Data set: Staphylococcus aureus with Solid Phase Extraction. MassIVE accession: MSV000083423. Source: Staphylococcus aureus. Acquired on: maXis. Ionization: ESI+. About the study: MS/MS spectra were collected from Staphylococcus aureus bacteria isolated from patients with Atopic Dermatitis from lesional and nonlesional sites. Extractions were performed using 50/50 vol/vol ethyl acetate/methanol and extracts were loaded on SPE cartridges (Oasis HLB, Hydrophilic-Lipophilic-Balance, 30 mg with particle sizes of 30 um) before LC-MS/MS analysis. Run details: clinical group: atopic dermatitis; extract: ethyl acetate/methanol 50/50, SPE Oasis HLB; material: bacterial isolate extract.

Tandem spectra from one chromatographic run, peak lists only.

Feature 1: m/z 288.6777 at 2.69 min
BEGIN PEAKS
284.9061: 8
252.1433: 17
251.1469: 93
247.1067: 8
243.1414: 8
237.1422: 8
230.1588: 9
224.1650: 8
223.1565: 39
218.1271: 9
211.1445: 9
178.1314: 53
117.0717: 8
117.0118: 7
116.0698: 100
110.0704: 36
94.0466: 8
87.0991: 11
END PEAKS

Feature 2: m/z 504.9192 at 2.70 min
BEGIN PEAKS
397.1599: 25
380.1763: 21
363.1759: 19
339.1989: 22
297.1644: 18
296.1570: 14
278.1450: 35
269.1040: 57
266.1205: 17
252.0755: 18
249.1256: 27
241.0998: 13
235.1130: 17
207.1210: 20
181.0959: 31
150.0568: 100
133.0322: 16
104.0457: 19
END PEAKS

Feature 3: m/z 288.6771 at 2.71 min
BEGIN PEAKS
252.1523: 6
251.1501: 34
229.1510: 4
223.1521: 24
178.1317: 9
116.0701: 100
111.0719: 4
110.0718: 41
END PEAKS

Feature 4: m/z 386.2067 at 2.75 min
BEGIN PEAKS
371.2497: 26
318.1542: 25
318.0549: 26
317.0621: 21
289.1508: 92
272.1475: 29
271.1621: 21
271.1338: 26
270.1118: 27
243.1474: 83
231.0883: 24
221.1365: 29
214.1281: 28
204.1183: 22
203.1056: 28
197.1238: 23
146.1008: 100
96.0769: 23
END PEAKS

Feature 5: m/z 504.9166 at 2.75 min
BEGIN PEAKS
440.6848: 22
391.1761: 21
364.1850: 22
332.2111: 25
294.1195: 26
278.1521: 28
277.1720: 19
269.1035: 26
266.1250: 20
258.1429: 19
252.0765: 27
249.1202: 35
235.1115: 45
195.1172: 19
181.0946: 23
150.0543: 100
126.0530: 33
104.0478: 19
END PEAKS

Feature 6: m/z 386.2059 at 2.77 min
BEGIN PEAKS
386.2009: 100
345.0582: 9
335.1970: 9
317.0552: 16
290.1643: 9
289.1550: 29
278.1543: 17
271.1397: 14
243.1464: 38
217.1218: 10
214.1211: 15
211.1402: 8
203.1132: 11
186.1309: 11
120.0804: 11
106.0500: 17
96.0822: 17
86.1003: 9
END PEAKS

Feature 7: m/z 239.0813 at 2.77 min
BEGIN PEAKS
191.1200: 87
152.9485: 28
97.0966: 100
83.0086: 98
END PEAKS

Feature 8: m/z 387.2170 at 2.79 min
BEGIN PEAKS
347.0631: 23
345.0405: 26
316.1877: 67
301.0552: 36
292.1604: 37
289.1470: 24
244.1600: 21
214.1247: 51
203.1022: 39
197.1121: 22
187.1008: 24
185.1496: 20
183.1545: 25
169.1087: 45
169.0660: 29
166.1019: 23
106.0485: 100
97.0794: 24
END PEAKS

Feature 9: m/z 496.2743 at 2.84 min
BEGIN PEAKS
494.2567: 10
450.2609: 11
399.2042: 14
380.1904: 19
379.1991: 71
351.1979: 100
270.1833: 12
267.0959: 10
266.1097: 38
259.9287: 16
241.0501: 10
238.1182: 14
235.1231: 10
213.1552: 10
196.1103: 11
183.1401: 22
183.1170: 11
182.0776: 11
END PEAKS

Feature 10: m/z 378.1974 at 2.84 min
BEGIN PEAKS
369.6766: 16
343.1956: 19
309.1417: 18
277.1225: 17
266.1429: 15
261.1573: 23
261.0410: 14
244.1292: 15
229.1524: 100
212.0974: 40
197.1235: 18
173.1242: 26
168.0865: 18
167.0792: 21
159.0906: 14
131.0791: 15
116.0745: 21
86.0951: 19
END PEAKS

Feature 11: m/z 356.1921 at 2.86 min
BEGIN PEAKS
356.1931: 100
354.1984: 10
354.1652: 9
322.1720: 14
317.1759: 7
312.1787: 6
297.2077: 11
271.1415: 20
260.0900: 12
253.1375: 10
249.1604: 14
239.1790: 10
236.0627: 5
224.0966: 4
209.1263: 12
END PEAKS

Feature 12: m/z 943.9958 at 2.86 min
BEGIN PEAKS
943.9911: 100
829.2922: 10
820.6992: 8
780.9031: 9
700.3578: 9
633.2870: 7
515.0916: 8
472.2320: 8
423.2397: 7
417.4972: 13
405.1483: 13
395.2206: 10
393.2653: 9
369.0983: 9
367.2432: 9
310.1193: 13
285.0975: 11
271.1552: 7
END PEAKS

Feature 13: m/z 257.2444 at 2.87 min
BEGIN PEAKS
252.0571: 40
229.0313: 62
222.2121: 22
167.1441: 100
130.0602: 53
109.0941: 86
END PEAKS

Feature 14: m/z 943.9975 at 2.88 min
BEGIN PEAKS
943.9944: 100
922.0282: 8
796.8582: 12
776.3745: 10
775.8702: 11
638.1881: 10
594.7181: 9
483.1354: 8
477.1489: 10
412.7933: 7
394.9563: 9
387.1969: 8
340.1411: 11
314.1749: 7
308.1833: 9
279.0349: 7
268.1238: 8
243.1574: 9
END PEAKS

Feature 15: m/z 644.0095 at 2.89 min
BEGIN PEAKS
644.0159: 100
627.3135: 59
608.2523: 39
447.2199: 54
401.1911: 39
350.1633: 37
343.1945: 63
341.1445: 38
340.1534: 40
330.1638: 48
294.1797: 40
292.1201: 38
255.0589: 40
227.0944: 46
217.1314: 85
199.1149: 38
190.1414: 37
181.1024: 48
END PEAKS

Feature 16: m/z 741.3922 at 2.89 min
BEGIN PEAKS
741.3964: 100
605.3512: 17
594.4097: 16
594.3205: 15
513.2823: 18
512.2839: 20
444.2320: 16
436.2830: 20
436.2256: 14
365.2086: 22
284.1175: 20
244.1490: 21
244.1283: 25
240.1652: 26
230.1120: 36
227.0928: 18
183.1599: 18
172.1122: 18
END PEAKS

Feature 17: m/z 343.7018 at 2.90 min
BEGIN PEAKS
326.0268: 5
311.1803: 7
296.9035: 6
272.0700: 5
269.1363: 5
230.1594: 31
229.1522: 100
229.0638: 5
214.1286: 18
197.1117: 6
187.1466: 5
185.1621: 4
183.1502: 4
170.1124: 4
169.1020: 9
155.0820: 5
121.0860: 4
116.0726: 13
END PEAKS

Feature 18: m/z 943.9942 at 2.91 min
BEGIN PEAKS
943.9960: 100
923.0216: 11
893.4351: 11
827.3602: 9
758.6000: 12
613.2227: 9
591.2478: 9
562.3812: 9
467.2403: 9
391.1680: 11
358.0385: 9
331.1518: 9
256.1274: 8
250.0878: 9
233.1325: 10
224.0981: 10
212.1085: 10
120.0806: 9
END PEAKS

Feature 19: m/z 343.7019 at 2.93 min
BEGIN PEAKS
311.1784: 7
278.1512: 4
274.1443: 4
230.1546: 8
229.1530: 100
214.1266: 24
197.1023: 5
186.1278: 3
169.1063: 13
112.0848: 5
END PEAKS

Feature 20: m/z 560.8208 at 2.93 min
BEGIN PEAKS
557.3378: 21
556.3160: 35
555.3086: 100
538.3245: 15
458.2596: 21
453.2510: 48
340.1617: 25
323.1351: 16
308.2002: 18
294.1713: 14
249.1194: 20
248.1223: 86
230.1140: 15
226.1176: 15
212.1057: 20
209.0948: 16
183.1449: 18
147.0746: 85
END PEAKS

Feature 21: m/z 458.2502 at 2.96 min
BEGIN PEAKS
430.2455: 59
415.2567: 53
412.2284: 57
407.1238: 69
319.1332: 58
288.1833: 54
259.1591: 71
230.1530: 77
230.1172: 69
217.1362: 53
215.1290: 69
211.1445: 56
202.1174: 56
166.0933: 48
116.0679: 100
115.0861: 59
110.0721: 52
102.0607: 80
END PEAKS

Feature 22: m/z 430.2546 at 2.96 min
BEGIN PEAKS
405.2119: 26
374.1729: 25
365.2123: 39
359.1955: 37
320.1670: 34
262.0496: 30
246.1231: 39
245.1243: 67
244.1385: 24
243.1390: 36
230.1101: 100
218.1110: 43
217.1323: 63
216.1179: 56
208.1130: 26
173.1136: 26
123.1163: 36
120.0779: 25
END PEAKS

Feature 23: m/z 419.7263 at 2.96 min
BEGIN PEAKS
399.2030: 5
366.2379: 3
365.2142: 20
338.2293: 3
337.2234: 20
252.1418: 5
245.1285: 8
240.1674: 6
232.1187: 3
231.1146: 18
230.1118: 100
217.1332: 6
213.0865: 11
183.1493: 8
150.0591: 4
END PEAKS

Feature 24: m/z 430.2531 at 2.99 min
BEGIN PEAKS
413.0316: 16
366.2226: 15
359.1978: 23
349.2056: 22
328.1664: 26
301.1151: 16
293.0910: 18
245.1251: 100
230.1185: 29
217.1370: 20
216.1208: 49
209.0767: 16
208.1087: 15
205.0764: 14
183.0279: 19
171.1351: 18
159.0609: 15
117.0695: 17
END PEAKS

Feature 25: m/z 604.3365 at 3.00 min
BEGIN PEAKS
557.3187: 8
556.3163: 26
555.3127: 100
540.2746: 5
454.2499: 5
453.2461: 19
409.2396: 8
341.1616: 7
340.1592: 34
308.1978: 5
248.1219: 31
243.1068: 5
231.0960: 7
227.1209: 7
226.1181: 17
211.1441: 7
173.1277: 10
147.0753: 13
END PEAKS

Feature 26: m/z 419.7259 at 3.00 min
BEGIN PEAKS
366.2169: 8
365.2195: 11
349.9333: 5
342.1919: 5
337.2211: 6
314.6586: 5
252.1321: 6
245.1283: 8
231.1136: 9
230.1120: 100
230.0403: 5
217.1154: 5
213.0893: 13
201.1318: 5
184.1493: 7
183.1409: 5
173.1262: 14
155.0825: 10
END PEAKS

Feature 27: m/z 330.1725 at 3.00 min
BEGIN PEAKS
317.1667: 26
316.1674: 38
298.1386: 27
270.1560: 28
246.1308: 24
245.1268: 56
229.1108: 34
227.1012: 21
218.1401: 13
217.1306: 42
199.1111: 18
170.0973: 18
169.0978: 43
167.1224: 14
141.1002: 18
120.0782: 25
118.0854: 100
102.0525: 41
END PEAKS

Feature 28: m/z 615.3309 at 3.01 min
BEGIN PEAKS
615.3309: 28
577.2988: 38
562.2663: 23
555.2987: 31
515.7637: 26
474.2175: 21
404.2188: 24
346.1539: 23
341.1797: 62
340.1669: 50
316.1587: 30
273.1279: 26
249.1191: 28
227.1241: 22
226.1165: 37
201.1218: 57
183.1496: 21
173.1259: 100
END PEAKS

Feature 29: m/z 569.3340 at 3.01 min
BEGIN PEAKS
527.2840: 9
512.1750: 10
416.2170: 10
341.2112: 10
340.2006: 11
339.1736: 10
303.1443: 12
290.1390: 10
245.1241: 15
231.1067: 26
230.1121: 100
226.1115: 19
214.1293: 9
198.1241: 13
186.0718: 10
181.0977: 11
179.1138: 12
101.0693: 12
END PEAKS

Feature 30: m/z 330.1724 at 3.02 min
BEGIN PEAKS
317.1780: 11
316.1544: 21
299.1439: 12
298.1519: 51
270.1583: 14
245.1234: 26
229.1142: 24
228.1068: 10
227.0974: 33
217.1317: 30
199.1057: 13
183.1167: 12
169.0960: 36
141.1003: 27
121.0862: 12
120.0755: 14
118.0852: 100
102.0520: 39
END PEAKS
